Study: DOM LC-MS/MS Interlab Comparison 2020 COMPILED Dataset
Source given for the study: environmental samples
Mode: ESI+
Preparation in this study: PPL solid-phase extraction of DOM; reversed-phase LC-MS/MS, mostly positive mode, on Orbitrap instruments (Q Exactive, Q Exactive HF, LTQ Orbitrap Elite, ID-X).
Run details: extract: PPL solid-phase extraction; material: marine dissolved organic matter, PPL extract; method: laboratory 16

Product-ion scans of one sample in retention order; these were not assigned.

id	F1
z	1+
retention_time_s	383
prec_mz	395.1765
229.126 [44]
243.105 [51]
257.121 [45]
271.137 [52]
299.132 [47]
317.138 [45]
331.159 [47]
363.156 [47]
377.169 [64]
395.177 [100]

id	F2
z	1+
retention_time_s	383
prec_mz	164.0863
55.019 [10]
55.055 [25]
69.071 [46]
83.087 [98]
85.102 [13]
86.061 [8]
86.098 [23]
111.082 [31]
128.109 [15]
164.086 [100]

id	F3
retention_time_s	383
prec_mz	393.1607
227.110 [23]
255.105 [24]
269.121 [29]
287.132 [29]
315.128 [26]
329.143 [32]
347.153 [31]
361.135 [24]
375.148 [43]
393.160 [100]

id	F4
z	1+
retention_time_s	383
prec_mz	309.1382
161.098 [35]
189.094 [42]
203.110 [52]
217.125 [40]
231.105 [45]
245.120 [40]
249.114 [38]
263.130 [41]
291.127 [46]
309.137 [100]

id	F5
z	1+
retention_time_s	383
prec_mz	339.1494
173.099 [54]
201.094 [55]
215.110 [55]
219.104 [50]
233.120 [60]
261.116 [66]
275.132 [49]
293.143 [47]
321.139 [49]
339.148 [100]

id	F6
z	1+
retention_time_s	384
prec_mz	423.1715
257.120 [25]
299.132 [26]
313.111 [24]
317.143 [26]
345.140 [35]
359.156 [27]
363.152 [25]
377.166 [32]
405.160 [35]
423.175 [100]

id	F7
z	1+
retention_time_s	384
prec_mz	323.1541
189.094 [41]
203.110 [47]
217.090 [43]
217.125 [56]
231.104 [43]
245.120 [51]
259.137 [48]
277.148 [49]
305.143 [55]
323.154 [100]

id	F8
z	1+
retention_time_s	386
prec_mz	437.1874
83.050 [79]
227.110 [61]
253.126 [68]
285.118 [66]
313.112 [68]
341.143 [91]
345.140 [59]
359.119 [66]
359.153 [73]
419.182 [100]

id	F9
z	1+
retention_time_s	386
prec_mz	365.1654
173.099 [29]
241.126 [40]
245.120 [30]
259.137 [36]
287.133 [38]
301.148 [41]
305.144 [31]
319.159 [42]
347.155 [52]
365.166 [100]

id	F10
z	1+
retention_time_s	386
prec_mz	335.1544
173.099 [28]
215.110 [30]
229.125 [40]
243.141 [27]
257.122 [29]
271.137 [30]
275.132 [30]
289.148 [45]
317.144 [40]
335.156 [100]

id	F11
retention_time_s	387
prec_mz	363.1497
215.110 [29]
229.125 [36]
257.120 [32]
271.137 [30]
285.117 [34]
299.132 [28]
303.128 [32]
317.143 [40]
345.138 [36]
363.149 [100]

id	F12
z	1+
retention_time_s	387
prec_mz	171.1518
55.055 [7]
72.046 [61]
83.087 [19]
89.072 [90]
93.071 [4]
111.046 [7]
111.082 [6]
143.088 [4]
156.096 [4]
171.152 [100]

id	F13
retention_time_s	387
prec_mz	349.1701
215.110 [51]
243.105 [42]
243.141 [41]
257.121 [41]
285.152 [45]
289.113 [42]
303.127 [46]
303.163 [44]
331.159 [60]
349.171 [100]

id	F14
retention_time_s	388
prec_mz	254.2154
69.071 [100]
101.061 [77]
118.088 [75]
130.088 [9]
162.077 [18]
184.136 [9]
186.152 [43]
194.104 [9]
222.099 [17]
254.215 [77]

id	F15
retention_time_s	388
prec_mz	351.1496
203.110 [24]
227.110 [30]
231.104 [27]
245.120 [41]
273.117 [36]
287.132 [32]
291.128 [30]
305.143 [39]
333.138 [41]
351.149 [100]

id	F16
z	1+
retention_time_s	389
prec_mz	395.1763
229.126 [48]
243.105 [57]
257.121 [50]
289.113 [49]
299.132 [49]
317.144 [69]
331.159 [48]
359.154 [52]
377.168 [62]
395.178 [100]

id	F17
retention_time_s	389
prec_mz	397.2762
98.098 [5]
182.157 [3]
231.105 [3]
244.209 [4]
262.220 [3]
279.247 [57]
297.258 [26]
319.123 [3]
379.265 [15]
397.276 [100]

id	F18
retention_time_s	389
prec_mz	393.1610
143.120 [24]
269.121 [25]
287.132 [24]
315.127 [32]
329.143 [24]
333.139 [29]
347.154 [28]
361.137 [26]
375.147 [34]
393.159 [100]

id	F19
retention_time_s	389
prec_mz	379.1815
227.110 [55]
273.116 [45]
287.132 [50]
301.112 [44]
301.148 [45]
315.164 [50]
319.122 [51]
333.138 [51]
361.171 [55]
379.182 [100]

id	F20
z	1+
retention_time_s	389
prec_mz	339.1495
173.099 [45]
201.094 [46]
215.110 [47]
219.104 [53]
233.120 [63]
243.105 [48]
261.116 [79]
293.143 [44]
321.138 [46]
339.148 [100]

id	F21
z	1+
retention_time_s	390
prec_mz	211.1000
95.051 [24]
105.035 [71]
105.071 [10]
109.066 [10]
123.082 [10]
149.062 [100]
151.078 [16]
151.114 [9]
165.094 [11]
193.125 [10]

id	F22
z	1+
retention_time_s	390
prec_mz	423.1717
299.132 [33]
327.128 [39]
331.124 [26]
345.139 [38]
359.153 [29]
363.150 [31]
377.167 [29]
387.146 [28]
391.148 [30]
423.172 [100]

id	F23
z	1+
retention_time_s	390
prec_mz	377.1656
229.125 [21]
257.121 [22]
271.137 [25]
285.153 [23]
299.132 [28]
313.148 [31]
317.144 [30]
331.159 [34]
359.155 [41]
377.167 [100]

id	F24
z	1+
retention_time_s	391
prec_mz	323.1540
203.110 [56]
217.090 [50]
217.125 [63]
231.104 [51]
231.141 [49]
245.121 [64]
259.137 [63]
277.148 [65]
305.143 [82]
323.155 [100]

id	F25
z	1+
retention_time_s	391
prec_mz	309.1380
189.094 [32]
203.110 [29]
217.089 [21]
217.125 [22]
231.105 [30]
245.120 [26]
249.115 [27]
263.131 [26]
291.126 [27]
309.135 [100]

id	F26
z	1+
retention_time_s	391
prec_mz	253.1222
123.082 [13]
147.083 [11]
161.073 [23]
175.078 [11]
193.089 [19]
207.140 [13]
217.125 [11]
221.099 [19]
235.136 [22]
253.124 [100]

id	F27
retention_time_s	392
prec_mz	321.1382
173.099 [17]
187.114 [19]
201.094 [20]
215.110 [25]
243.105 [19]
261.117 [19]
275.132 [23]
303.127 [19]
303.163 [21]
321.137 [100]

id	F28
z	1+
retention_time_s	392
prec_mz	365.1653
173.098 [35]
213.130 [36]
227.110 [36]
241.126 [37]
259.136 [42]
287.133 [48]
301.148 [46]
319.159 [42]
347.155 [51]
365.165 [100]

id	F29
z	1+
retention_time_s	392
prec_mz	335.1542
215.110 [28]
229.090 [23]
229.125 [35]
243.141 [27]
257.120 [30]
271.137 [36]
275.133 [28]
289.148 [43]
317.143 [48]
335.154 [100]

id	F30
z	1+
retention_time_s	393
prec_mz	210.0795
106.067 [1]
136.041 [3]
150.092 [2]
154.052 [100]
168.068 [1]
178.088 [1]
196.063 [41]
210.079 [39]

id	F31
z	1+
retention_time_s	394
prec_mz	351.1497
217.125 [32]
227.110 [28]
231.105 [28]
245.121 [39]
273.116 [43]
287.133 [29]
291.128 [29]
305.143 [41]
333.138 [34]
351.149 [100]

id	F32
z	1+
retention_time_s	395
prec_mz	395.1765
229.125 [49]
243.104 [43]
257.121 [47]
271.137 [49]
299.132 [50]
317.143 [54]
331.159 [43]
363.155 [52]
377.168 [65]
395.178 [100]

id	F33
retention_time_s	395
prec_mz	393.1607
227.110 [26]
255.106 [24]
269.121 [24]
287.132 [26]
315.127 [29]
329.145 [29]
333.139 [24]
347.154 [24]
375.146 [37]
393.159 [100]

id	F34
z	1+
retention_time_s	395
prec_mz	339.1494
201.094 [48]
215.110 [58]
219.104 [56]
233.120 [54]
243.105 [41]
261.115 [65]
279.128 [46]
293.142 [42]
321.139 [47]
339.146 [100]

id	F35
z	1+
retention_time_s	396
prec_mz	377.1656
243.141 [26]
257.120 [27]
271.137 [26]
285.152 [23]
299.132 [33]
313.148 [27]
317.144 [24]
331.159 [37]
359.154 [40]
377.165 [100]

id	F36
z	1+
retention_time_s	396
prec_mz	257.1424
83.050 [35]
109.066 [43]
123.082 [100]
137.098 [32]
161.098 [46]
165.093 [80]
179.109 [56]
189.094 [37]
207.105 [31]
221.120 [31]

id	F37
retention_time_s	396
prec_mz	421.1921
269.121 [40]
297.116 [38]
315.128 [39]
329.144 [36]
343.122 [37]
343.159 [40]
357.178 [37]
403.134 [39]
403.190 [49]
421.195 [100]

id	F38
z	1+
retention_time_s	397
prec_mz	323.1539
73.066 [44]
203.109 [49]
217.089 [43]
217.125 [53]
245.121 [56]
259.136 [44]
263.132 [42]
277.148 [42]
305.143 [63]
323.154 [100]

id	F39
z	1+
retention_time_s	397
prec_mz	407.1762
255.142 [27]
283.137 [29]
301.148 [28]
329.144 [37]
343.159 [29]
347.156 [27]
361.171 [33]
375.156 [27]
389.165 [46]
407.177 [100]

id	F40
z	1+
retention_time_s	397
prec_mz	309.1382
161.098 [30]
189.094 [46]
203.110 [45]
217.125 [34]
231.105 [47]
245.120 [39]
249.114 [49]
263.130 [35]
291.127 [40]
309.137 [100]

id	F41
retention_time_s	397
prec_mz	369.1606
59.050 [56]
167.058 [100]
203.109 [60]
217.089 [53]
231.105 [70]
245.120 [78]
273.116 [61]
291.127 [78]
299.066 [66]
305.143 [52]

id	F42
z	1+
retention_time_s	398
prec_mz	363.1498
199.115 [57]
227.110 [64]
241.126 [70]
259.137 [72]
273.152 [57]
287.132 [89]
301.148 [73]
305.144 [55]
319.159 [75]
347.154 [100]

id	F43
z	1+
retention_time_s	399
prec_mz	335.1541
187.115 [22]
215.110 [27]
229.126 [36]
243.142 [26]
257.121 [32]
271.137 [29]
275.132 [30]
289.148 [41]
317.143 [39]
335.153 [100]

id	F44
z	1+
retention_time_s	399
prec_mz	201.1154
79.055 [6]
81.071 [10]
95.087 [19]
105.071 [18]
123.082 [100]
133.067 [8]
141.093 [5]
151.078 [90]
169.088 [4]
183.104 [4]

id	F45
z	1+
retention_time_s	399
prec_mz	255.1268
107.087 [32]
121.067 [28]
135.082 [46]
149.098 [31]
163.078 [76]
177.094 [31]
191.073 [41]
195.104 [100]
223.099 [53]
255.124 [58]

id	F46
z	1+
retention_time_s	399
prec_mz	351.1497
203.110 [33]
231.105 [40]
245.120 [40]
259.136 [34]
273.116 [46]
287.132 [38]
291.128 [39]
305.143 [50]
333.138 [48]
351.149 [100]

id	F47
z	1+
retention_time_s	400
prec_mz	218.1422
81.071 [3]
95.087 [5]
105.071 [7]
123.082 [42]
141.093 [5]
151.078 [100]
169.089 [6]
183.104 [24]
187.099 [6]
201.115 [10]

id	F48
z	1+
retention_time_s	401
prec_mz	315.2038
69.071 [11]
81.071 [16]
83.087 [11]
95.087 [19]
97.103 [14]
109.103 [14]
119.087 [13]
143.018 [17]
189.167 [14]
315.205 [100]

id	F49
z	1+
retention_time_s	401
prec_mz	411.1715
59.050 [69]
199.114 [43]
273.117 [49]
287.132 [62]
301.112 [41]
315.127 [64]
333.138 [64]
379.147 [48]
393.163 [43]
411.174 [100]

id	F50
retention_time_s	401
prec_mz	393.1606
227.110 [22]
241.126 [23]
287.132 [22]
315.127 [29]
329.144 [28]
333.139 [24]
347.155 [26]
361.135 [23]
375.149 [30]
393.159 [100]

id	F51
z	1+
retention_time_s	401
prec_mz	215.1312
69.071 [18]
95.087 [21]
97.066 [35]
101.098 [29]
111.046 [14]
113.098 [18]
129.093 [100]
133.103 [16]
155.109 [32]
215.130 [36]

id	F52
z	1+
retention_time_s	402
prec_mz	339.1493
173.099 [55]
201.094 [50]
215.110 [49]
219.104 [46]
233.120 [59]
247.099 [42]
261.116 [76]
279.129 [44]
321.138 [49]
339.147 [100]

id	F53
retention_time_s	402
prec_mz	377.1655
253.126 [24]
257.120 [24]
271.137 [29]
299.132 [31]
313.148 [32]
317.145 [27]
331.159 [37]
359.154 [42]
359.236 [45]
377.166 [100]

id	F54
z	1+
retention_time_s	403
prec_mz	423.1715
285.117 [28]
299.132 [27]
303.127 [24]
317.144 [24]
327.127 [27]
345.139 [34]
363.150 [27]
391.145 [29]
405.157 [27]
423.172 [100]

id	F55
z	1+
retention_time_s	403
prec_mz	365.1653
227.109 [32]
241.126 [28]
245.121 [30]
259.136 [39]
287.132 [46]
301.148 [38]
305.144 [31]
319.159 [39]
347.154 [42]
365.165 [100]

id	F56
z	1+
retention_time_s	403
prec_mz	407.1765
241.126 [24]
269.121 [27]
283.137 [25]
311.132 [24]
329.143 [29]
343.159 [24]
361.170 [23]
375.154 [24]
389.167 [40]
407.176 [100]

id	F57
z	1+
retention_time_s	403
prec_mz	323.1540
189.094 [44]
203.110 [46]
217.125 [58]
231.141 [41]
245.121 [55]
259.137 [47]
263.132 [40]
277.147 [57]
305.143 [60]
323.153 [100]

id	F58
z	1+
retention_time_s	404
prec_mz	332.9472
220.987 [11]
222.984 [11]
227.110 [7]
273.117 [8]
287.132 [8]
287.168 [8]
301.904 [100]
315.127 [7]
315.164 [11]
332.947 [7]

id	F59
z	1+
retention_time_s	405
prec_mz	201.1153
79.055 [5]
81.071 [10]
95.087 [19]
105.071 [18]
123.082 [100]
133.067 [7]
141.093 [5]
151.078 [93]
169.088 [4]
183.104 [4]

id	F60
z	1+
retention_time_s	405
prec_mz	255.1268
107.051 [17]
121.067 [23]
135.082 [19]
149.062 [100]
163.078 [36]
181.089 [42]
191.073 [19]
195.104 [26]
205.089 [14]
223.100 [79]

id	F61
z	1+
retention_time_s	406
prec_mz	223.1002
107.051 [7]
121.067 [13]
135.082 [17]
145.067 [4]
149.062 [100]
163.078 [25]
181.089 [7]
191.073 [9]
205.089 [5]
223.099 [23]

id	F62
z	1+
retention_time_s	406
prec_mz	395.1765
215.109 [44]
271.137 [48]
299.132 [45]
317.142 [60]
331.159 [48]
345.138 [41]
359.154 [40]
363.152 [39]
377.166 [72]
395.176 [100]

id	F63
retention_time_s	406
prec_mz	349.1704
229.125 [36]
243.105 [40]
243.141 [33]
257.121 [33]
271.137 [34]
285.153 [42]
289.112 [36]
303.164 [46]
331.160 [47]
349.171 [100]

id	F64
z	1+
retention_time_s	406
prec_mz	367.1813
59.050 [100]
201.094 [48]
215.110 [51]
229.089 [45]
229.126 [48]
261.116 [53]
275.133 [44]
289.112 [58]
289.148 [48]
321.138 [44]

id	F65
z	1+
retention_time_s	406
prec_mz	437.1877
107.087 [59]
109.067 [57]
119.087 [63]
243.105 [68]
271.134 [63]
285.117 [71]
299.133 [71]
313.148 [100]
359.157 [88]
419.181 [86]

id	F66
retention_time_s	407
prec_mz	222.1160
105.071 [85]
122.098 [10]
130.067 [2]
134.107 [2]
148.078 [100]
162.094 [3]
190.089 [7]
204.106 [3]
208.100 [6]
222.115 [33]

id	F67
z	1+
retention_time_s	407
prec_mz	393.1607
227.110 [23]
241.126 [26]
269.121 [23]
287.132 [29]
315.127 [31]
329.142 [24]
333.138 [24]
347.154 [23]
375.146 [32]
393.158 [100]

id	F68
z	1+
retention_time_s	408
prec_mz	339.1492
123.082 [43]
173.099 [52]
201.094 [54]
215.110 [58]
219.104 [45]
233.120 [58]
247.099 [44]
261.115 [59]
279.128 [44]
339.147 [100]

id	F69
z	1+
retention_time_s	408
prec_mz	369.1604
167.058 [100]
185.099 [43]
189.094 [49]
203.110 [45]
231.105 [56]
245.121 [60]
273.117 [59]
277.112 [42]
291.128 [60]
299.066 [58]

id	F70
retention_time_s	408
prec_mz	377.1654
257.121 [26]
271.137 [28]
285.117 [23]
285.153 [26]
299.132 [35]
313.148 [31]
317.143 [34]
331.159 [40]
359.154 [40]
377.164 [100]

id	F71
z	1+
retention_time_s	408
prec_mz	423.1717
81.035 [23]
257.120 [24]
271.137 [21]
285.116 [27]
299.132 [27]
317.143 [23]
327.127 [24]
345.138 [31]
405.153 [21]
423.171 [100]

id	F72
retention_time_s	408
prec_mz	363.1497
215.109 [29]
257.121 [37]
271.137 [31]
285.116 [29]
299.169 [24]
303.129 [31]
317.143 [36]
345.138 [30]
345.175 [34]
363.148 [100]

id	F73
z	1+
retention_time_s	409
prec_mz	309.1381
121.067 [28]
161.098 [20]
189.094 [25]
203.110 [28]
217.125 [21]
231.105 [28]
249.114 [25]
263.130 [21]
291.127 [23]
309.135 [100]

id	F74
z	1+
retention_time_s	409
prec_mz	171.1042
55.019 [6]
55.055 [41]
69.071 [28]
83.087 [100]
93.071 [12]
95.087 [4]
97.066 [6]
111.082 [20]
121.067 [4]
125.098 [4]

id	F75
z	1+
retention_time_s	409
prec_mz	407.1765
241.126 [29]
269.121 [31]
283.137 [28]
301.148 [28]
329.143 [43]
343.159 [29]
361.170 [36]
375.110 [28]
389.165 [37]
407.175 [100]

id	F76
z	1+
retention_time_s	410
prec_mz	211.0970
95.087 [66]
109.066 [51]
123.082 [84]
127.077 [40]
133.103 [41]
137.062 [36]
151.078 [76]
179.073 [62]
193.125 [36]
211.098 [100]

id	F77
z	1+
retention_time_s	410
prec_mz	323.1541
189.094 [34]
203.110 [51]
217.090 [35]
217.125 [47]
245.121 [48]
259.137 [40]
263.131 [33]
277.148 [34]
305.143 [56]
323.153 [100]

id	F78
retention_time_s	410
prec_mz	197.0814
57.035 [20]
109.066 [26]
109.103 [20]
119.087 [21]
123.082 [70]
137.062 [20]
137.098 [65]
147.083 [22]
165.093 [100]
197.082 [23]

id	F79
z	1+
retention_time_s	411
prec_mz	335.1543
187.114 [26]
215.110 [30]
229.126 [44]
243.141 [34]
257.121 [34]
271.137 [33]
275.133 [34]
289.148 [42]
317.143 [46]
335.154 [100]

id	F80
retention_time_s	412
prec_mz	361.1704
227.110 [32]
241.126 [35]
255.106 [27]
255.142 [34]
269.122 [26]
283.137 [29]
297.153 [27]
315.164 [49]
343.160 [47]
361.170 [100]

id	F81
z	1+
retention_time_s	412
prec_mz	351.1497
203.110 [31]
231.105 [37]
245.121 [44]
259.137 [33]
273.117 [42]
291.128 [31]
305.143 [40]
319.121 [31]
333.138 [34]
351.148 [100]

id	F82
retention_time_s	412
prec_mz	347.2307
69.071 [10]
81.071 [13]
83.087 [10]
95.087 [13]
97.103 [11]
109.103 [9]
119.087 [12]
241.126 [9]
301.148 [8]
347.230 [100]

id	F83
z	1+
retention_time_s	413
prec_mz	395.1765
243.105 [33]
257.121 [35]
271.137 [36]
299.132 [35]
317.107 [33]
317.143 [52]
331.159 [41]
363.150 [35]
377.166 [57]
395.176 [100]

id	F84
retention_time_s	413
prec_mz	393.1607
227.110 [27]
241.127 [21]
269.121 [27]
273.116 [25]
287.132 [24]
315.127 [34]
329.143 [22]
333.139 [25]
375.145 [22]
393.158 [100]

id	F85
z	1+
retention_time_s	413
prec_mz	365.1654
199.115 [26]
227.110 [24]
241.126 [35]
259.137 [31]
287.132 [40]
301.148 [34]
305.143 [28]
319.159 [37]
347.154 [43]
365.164 [100]

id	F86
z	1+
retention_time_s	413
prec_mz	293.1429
159.119 [14]
173.099 [17]
187.114 [21]
205.125 [14]
215.110 [17]
229.126 [15]
233.120 [24]
247.136 [21]
275.132 [18]
293.141 [100]

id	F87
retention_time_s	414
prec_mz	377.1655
257.122 [22]
271.137 [23]
285.153 [22]
299.132 [31]
313.148 [24]
317.143 [23]
331.158 [30]
345.139 [21]
359.154 [32]
377.164 [100]

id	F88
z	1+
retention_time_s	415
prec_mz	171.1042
55.019 [6]
55.055 [40]
69.071 [29]
83.087 [100]
93.071 [14]
97.066 [7]
111.046 [10]
111.082 [23]
143.088 [7]
156.096 [8]

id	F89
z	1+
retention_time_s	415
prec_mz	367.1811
173.099 [75]
201.094 [75]
215.110 [71]
229.090 [72]
229.126 [70]
243.105 [78]
243.142 [69]
289.112 [82]
349.169 [70]
367.182 [100]

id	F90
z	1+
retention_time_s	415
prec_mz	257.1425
111.046 [18]
119.087 [16]
133.103 [15]
161.098 [42]
168.091 [15]
179.109 [100]
189.094 [29]
197.120 [26]
207.105 [51]
225.115 [27]

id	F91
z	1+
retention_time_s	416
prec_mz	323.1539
189.094 [34]
203.110 [44]
217.125 [52]
231.141 [30]
245.121 [55]
259.137 [40]
263.132 [38]
277.148 [42]
305.143 [48]
323.153 [100]

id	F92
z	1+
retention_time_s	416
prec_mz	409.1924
215.110 [87]
229.090 [70]
229.125 [70]
271.137 [68]
285.117 [89]
313.148 [76]
331.129 [80]
331.156 [86]
391.185 [93]
409.197 [100]

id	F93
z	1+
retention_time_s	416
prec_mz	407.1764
227.110 [30]
241.126 [29]
269.121 [28]
283.137 [33]
287.132 [33]
329.143 [49]
343.159 [36]
347.156 [35]
389.166 [34]
407.175 [100]

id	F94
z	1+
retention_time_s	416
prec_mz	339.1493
121.067 [52]
173.099 [57]
201.094 [50]
215.109 [57]
219.104 [62]
233.120 [61]
261.116 [76]
279.127 [60]
321.139 [53]
339.147 [100]

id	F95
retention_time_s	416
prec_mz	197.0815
105.071 [23]
109.066 [25]
109.103 [32]
119.087 [44]
123.082 [43]
137.098 [100]
151.114 [31]
165.093 [29]
169.125 [65]
179.109 [37]

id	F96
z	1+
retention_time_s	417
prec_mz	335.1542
201.094 [24]
215.110 [35]
229.126 [41]
243.141 [30]
257.121 [32]
271.137 [35]
275.133 [29]
289.148 [47]
317.143 [48]
335.154 [100]

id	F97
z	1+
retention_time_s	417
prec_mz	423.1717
81.035 [47]
141.057 [40]
175.010 [45]
285.116 [30]
299.132 [28]
327.127 [26]
345.138 [35]
363.149 [26]
405.156 [32]
423.169 [100]

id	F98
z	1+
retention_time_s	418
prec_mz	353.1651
173.098 [48]
187.114 [45]
215.110 [54]
229.126 [52]
233.120 [49]
247.136 [43]
261.116 [43]
275.132 [68]
335.154 [54]
353.166 [100]

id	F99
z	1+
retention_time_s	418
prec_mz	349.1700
201.094 [32]
229.126 [36]
243.105 [40]
243.142 [35]
257.157 [35]
271.137 [38]
285.152 [47]
303.163 [47]
331.159 [53]
349.169 [100]

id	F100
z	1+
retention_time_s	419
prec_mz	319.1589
171.119 [32]
199.115 [32]
213.130 [32]
231.105 [28]
231.141 [27]
255.142 [28]
259.137 [40]
273.153 [46]
301.148 [48]
319.159 [100]
